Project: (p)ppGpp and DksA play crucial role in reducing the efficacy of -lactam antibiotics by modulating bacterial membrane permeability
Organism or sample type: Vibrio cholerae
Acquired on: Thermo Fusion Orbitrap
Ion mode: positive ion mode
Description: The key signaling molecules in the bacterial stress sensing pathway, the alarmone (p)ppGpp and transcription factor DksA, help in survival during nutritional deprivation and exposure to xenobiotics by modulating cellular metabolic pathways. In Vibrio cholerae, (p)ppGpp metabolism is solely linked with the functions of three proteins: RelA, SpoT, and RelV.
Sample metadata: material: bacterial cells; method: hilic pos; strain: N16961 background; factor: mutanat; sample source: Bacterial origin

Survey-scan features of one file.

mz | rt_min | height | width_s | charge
220.902 | 5.76 | 1.1e4 | 46 | -
270.885 | 5.76 | 1.0e4 | 32 | -
128.071 | 5.76 | 1.0e4 | 14 | -
175.108 | 5.76 | 9.4e3 | 28 | -
474.256 | 5.76 | 9.2e3 | 27 | -
98.919 | 5.76 | 9.0e3 | 16 | -
388.921 | 5.76 | 8.9e3 | 36 | -
246.841 | 5.76 | 8.4e3 | 39 | -
318.725 | 5.76 | 8.2e3 | 16 | -
298.726 | 5.76 | 7.9e3 | 9 | -
336.845 | 5.76 | 7.6e3 | 12 | -
296.928 | 5.76 | 6.8e3 | 14 | -
306.300 | 5.76 | 6.8e3 | 16 | -
542.514 | 5.76 | 6.7e3 | 7 | -
378.675 | 5.76 | 6.6e3 | 11 | -
380.673 | 5.76 | 6.0e3 | 9 | -
344.818 | 5.76 | 6.0e3 | 7 | -
158.997 | 5.76 | 6.0e3 | 16 | -
172.851 | 5.76 | 5.9e3 | 11 | -
205.086 | 5.76 | 5.6e3 | 57 | -
618.444 | 5.76 | 5.6e3 | 9 | -
200.023 | 5.79 | 9.2e4 | 36 | 1
176.875 | 5.79 | 7.2e4 | 21 | -
206.048 | 5.79 | 6.6e4 | 7 | -
120.966 | 5.79 | 2.8e4 | 34 | -
236.915 | 5.79 | 2.4e4 | 30 | -
262.972 | 5.79 | 2.3e4 | 7 | -
180.978 | 5.79 | 1.6e4 | 27 | -
167.048 | 5.79 | 1.6e4 | 50 | -
164.092 | 5.79 | 1.5e4 | 7 | -
323.099 | 5.79 | 1.3e4 | 14 | -
262.912 | 5.79 | 1.2e4 | 12 | -
314.217 | 5.79 | 1.2e4 | 50 | -
300.928 | 5.79 | 1.1e4 | 7 | -
177.087 | 5.79 | 9.9e3 | 7 | -
244.792 | 5.79 | 8.5e3 | 18 | -
202.969 | 5.79 | 8.2e3 | 18 | -
302.751 | 5.79 | 8.1e3 | 23 | -
125.107 | 5.79 | 7.8e3 | 78 | -
96.928 | 5.79 | 7.8e3 | 18 | -
488.272 | 5.79 | 7.4e3 | 18 | -
112.112 | 5.79 | 7.3e3 | 18 | -
546.277 | 5.79 | 6.7e3 | 12 | -
263.070 | 5.82 | 8.0e4 | 9 | -
138.938 | 5.82 | 6.3e4 | 37 | -
196.952 | 5.82 | 4.5e4 | 37 | -
146.165 | 5.82 | 3.5e4 | 27 | -
160.901 | 5.82 | 3.0e4 | 21 | -
314.988 | 5.82 | 2.9e4 | 14 | -
216.226 | 5.82 | 2.2e4 | 30 | -
251.967 | 5.82 | 1.5e4 | 12 | -
127.123 | 5.82 | 1.3e4 | 37 | -
528.303 | 5.82 | 1.3e4 | 16 | -
299.014 | 5.82 | 1.1e4 | 20 | -
141.164 | 5.82 | 1.0e4 | 60 | -
247.227 | 5.82 | 1.0e4 | 84 | -
184.181 | 5.82 | 7.6e3 | 53 | -
117.114 | 5.82 | 6.7e3 | 28 | -
236.149 | 5.85 | 3.1e4 | 11 | -
209.128 | 5.85 | 3.0e4 | 7 | -
362.192 | 5.85 | 2.4e4 | 11 | -
429.234 | 5.85 | 1.7e4 | 14 | -
148.097 | 5.85 | 1.3e4 | 9 | -
403.219 | 5.85 | 1.3e4 | 18 | -
243.134 | 5.85 | 1.2e4 | 14 | -
419.214 | 5.85 | 1.0e4 | 12 | -
229.155 | 5.85 | 8.9e3 | 7 | -
456.717 | 5.85 | 8.8e3 | 11 | -
516.267 | 5.85 | 8.1e3 | 7 | -
264.181 | 5.85 | 8.0e3 | 14 | -
370.138 | 5.85 | 7.9e3 | 14 | -
107.070 | 5.85 | 7.4e3 | 68 | -
208.133 | 5.85 | 7.1e3 | 16 | -
168.862 | 5.85 | 6.8e3 | 14 | -
537.166 | 5.85 | 6.5e3 | 14 | -
282.279 | 5.85 | 5.4e3 | 9 | -
310.260 | 5.85 | 5.4e3 | 9 | -
94.930 | 5.88 | 4.9e4 | 23 | -
335.004 | 5.88 | 4.4e4 | 9 | -
332.182 | 5.88 | 2.9e4 | 16 | -
134.081 | 5.88 | 2.3e4 | 23 | -
130.098 | 5.88 | 2.0e4 | 9 | -
178.873 | 5.88 | 1.8e4 | 20 | -
329.182 | 5.88 | 1.4e4 | 18 | -
260.186 | 5.88 | 1.2e4 | 9 | -
280.097 | 5.88 | 1.2e4 | 137 | -
297.240 | 5.88 | 1.2e4 | 75 | -
137.944 | 5.88 | 1.0e4 | 23 | -
78.956 | 5.88 | 9.9e3 | 14 | -
490.251 | 5.88 | 8.4e3 | 14 | -
71.086 | 5.88 | 7.8e3 | 191 | -
259.092 | 5.91 | 5.3e4 | 11 | -
348.177 | 5.91 | 3.0e4 | 12 | -
334.161 | 5.91 | 2.1e4 | 16 | -
389.203 | 5.91 | 1.8e4 | 14 | -
303.166 | 5.91 | 1.5e4 | 16 | -
279.101 | 5.91 | 1.5e4 | 11 | -
337.056 | 5.91 | 1.5e4 | 11 | -
319.030 | 5.91 | 1.3e4 | 7 | -
405.198 | 5.91 | 1.3e4 | 11 | -
169.037 | 5.91 | 8.8e3 | 133 | -
200.128 | 5.91 | 8.4e3 | 7 | -
151.097 | 5.91 | 8.2e3 | 68 | -
297.048 | 5.91 | 8.0e3 | 7 | -
300.202 | 5.91 | 7.8e3 | 46 | -
224.956 | 5.91 | 6.9e3 | 11 | -
786.164 | 5.94 | 1.0e5 | 7 | 1
223.119 | 5.94 | 6.8e4 | 14 | 1
318.166 | 5.94 | 5.7e4 | 18 | -
322.829 | 5.94 | 4.1e4 | 12 | -
306.855 | 5.94 | 2.8e4 | 11 | -
284.873 | 5.94 | 2.7e4 | 11 | -
824.120 | 5.94 | 2.7e4 | 7 | -
299.100 | 5.94 | 2.5e4 | 14 | -
324.827 | 5.94 | 2.1e4 | 12 | -
396.762 | 5.94 | 1.6e4 | 11 | -
191.103 | 5.94 | 1.4e4 | 12 | -
248.124 | 5.94 | 1.3e4 | 12 | -
460.240 | 5.94 | 1.2e4 | 14 | -
250.165 | 5.94 | 1.2e4 | 9 | -
248.186 | 5.94 | 1.1e4 | 7 | -
164.093 | 5.94 | 1.1e4 | 9 | -
373.208 | 5.94 | 1.0e4 | 11 | -
386.133 | 5.94 | 1.0e4 | 11 | -
213.087 | 5.94 | 9.9e3 | 9 | -
270.953 | 5.94 | 9.0e3 | 12 | -
489.256 | 5.94 | 7.9e3 | 7 | -
85.076 | 5.94 | 7.2e3 | 9 | -
454.720 | 5.94 | 6.6e3 | 9 | -
131.082 | 5.94 | 6.4e3 | 73 | -
229.118 | 5.94 | 6.2e3 | 9 | -
284.295 | 5.94 | 5.9e3 | 11 | -
248.896 | 5.97 | 7.7e4 | 11 | -
194.967 | 5.97 | 6.1e4 | 9 | -
355.011 | 5.97 | 5.5e4 | 11 | -
148.042 | 5.97 | 5.4e4 | 7 | -
376.102 | 5.97 | 5.3e4 | 21 | -
382.918 | 5.97 | 5.3e4 | 5 | -
344.091 | 5.97 | 5.2e4 | 7 | -
232.923 | 5.97 | 4.7e4 | 12 | -
420.874 | 5.97 | 4.6e4 | 5 | -
806.079 | 5.97 | 4.3e4 | 9 | -
143.082 | 5.97 | 4.0e4 | 9 | -
366.944 | 5.97 | 3.3e4 | 5 | -
404.900 | 5.97 | 2.9e4 | 5 | -
212.939 | 5.97 | 2.5e4 | 7 | -
359.007 | 5.97 | 2.2e4 | 9 | -
218.114 | 5.97 | 2.2e4 | 11 | -
163.071 | 5.97 | 1.5e4 | 9 | -
190.107 | 5.97 | 1.4e4 | 7 | -
214.002 | 5.97 | 1.3e4 | 11 | -
445.229 | 5.97 | 1.0e4 | 7 | -
517.262 | 5.97 | 8.3e3 | 9 | -
318.130 | 6.00 | 3.9e4 | 12 | -
357.008 | 6.00 | 3.0e4 | 11 | -
375.188 | 6.00 | 2.4e4 | 14 | -
246.108 | 6.00 | 2.2e4 | 7 | -
473.254 | 6.00 | 2.1e4 | 7 | -
393.007 | 6.03 | 1.0e5 | 5 | -
923.461 | 6.03 | 9.4e4 | 9 | 2
598.035 | 6.03 | 6.8e4 | 7 | -
756.022 | 6.03 | 6.0e4 | 7 | -
380.112 | 6.03 | 5.5e4 | 7 | -
923.211 | 6.03 | 5.4e4 | 11 | 2
220.082 | 6.03 | 4.9e4 | 9 | -
469.277 | 6.03 | 4.8e4 | 25 | 1
242.054 | 6.03 | 4.8e4 | 7 | -
430.963 | 6.03 | 4.4e4 | 5 | -
697.137 | 6.03 | 4.3e4 | 7 | -
256.069 | 6.03 | 4.2e4 | 9 | -
206.102 | 6.03 | 3.8e4 | 11 | -
423.235 | 6.03 | 3.5e4 | 9 | -
193.082 | 6.03 | 3.4e4 | 7 | -
356.122 | 6.03 | 3.3e4 | 9 | -
702.092 | 6.03 | 3.2e4 | 7 | -
227.114 | 6.03 | 3.0e4 | 11 | -
413.143 | 6.03 | 2.8e4 | 7 | -
635.991 | 6.03 | 2.8e4 | 7 | -
250.092 | 6.03 | 2.5e4 | 9 | -
418.068 | 6.03 | 2.5e4 | 7 | -
272.064 | 6.03 | 2.4e4 | 7 | -
358.197 | 6.03 | 2.3e4 | 12 | -
349.118 | 6.03 | 2.1e4 | 9 | -
646.257 | 6.03 | 2.0e4 | 7 | -
446.225 | 6.03 | 1.5e4 | 11 | -
945.500 | 6.03 | 1.5e4 | 7 | -
206.067 | 6.03 | 1.5e4 | 336 | -
668.027 | 6.05 | 1.0e5 | 7 | -
630.071 | 6.05 | 1.0e5 | 7 | -
371.025 | 6.05 | 7.7e4 | 9 | -
327.107 | 6.05 | 6.8e4 | 9 | -
189.123 | 6.05 | 5.7e4 | 7 | -
333.061 | 6.05 | 4.9e4 | 9 | -
328.091 | 6.05 | 4.8e4 | 7 | -
147.955 | 6.05 | 4.5e4 | 5 | -
225.970 | 6.05 | 4.2e4 | 9 | -
313.091 | 6.05 | 3.9e4 | 7 | -
286.080 | 6.05 | 3.8e4 | 5 | -
355.051 | 6.05 | 3.7e4 | 7 | -
314.146 | 6.05 | 3.3e4 | 9 | -
